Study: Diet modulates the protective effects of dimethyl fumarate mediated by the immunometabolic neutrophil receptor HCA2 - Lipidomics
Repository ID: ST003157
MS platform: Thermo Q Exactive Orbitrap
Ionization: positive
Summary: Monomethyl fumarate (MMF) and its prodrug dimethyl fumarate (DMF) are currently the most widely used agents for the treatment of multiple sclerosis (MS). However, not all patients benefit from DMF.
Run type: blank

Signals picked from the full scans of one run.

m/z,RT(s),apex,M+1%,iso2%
705.694,2115,2.4e4,-,-
713.884,2115,2.3e4,-,-
827.709,2115,2.3e4,-,-
795.848,2115,2.1e4,-,-
758.868,2115,2.1e4,-,-
424.451,2115,2.1e4,-,-
882.761,2115,1.7e4,-,-
772.848,2116,2.3e4,-,-
833.870,2116,2.3e4,-,-
896.880,2116,2.2e4,-,-
525.470,2116,1.7e4,-,-
1047.794,2118,3.2e4,-,-
1318.737,2118,2.7e4,-,-
811.853,2118,2.1e4,-,-
722.863,2118,1.9e4,-,-
1314.749,2118,1.8e4,-,-
385.178,2118,1.8e4,-,-
469.329,2118,1.7e4,-,-
904.829,2119,2.7e4,-,-
579.478,2119,2.1e4,-,-
1193.792,2120,3.1e4,-,-
561.504,2120,2.8e4,-,-
551.547,2120,2.7e4,-,-
490.426,2120,2.6e4,-,-
1043.804,2120,2.4e4,-,-
952.812,2120,2.3e4,-,-
1022.742,2120,2.3e4,-,-
595.604,2122,3.9e4,-,-
761.719,2122,3.4e4,-,-
908.862,2122,2.6e4,-,-
682.886,2122,2.6e4,-,-
371.315,2122,2.4e4,-,-
1020.798,2122,2.3e4,-,-
1199.759,2122,2.2e4,-,-
622.603,2122,2.1e4,-,-
556.943,2122,2.1e4,-,-
577.593,2123,3.4e4,-,-
824.768,2123,2.2e4,-,-
614.484,2123,2.1e4,-,-
523.517,2123,2.0e4,-,-
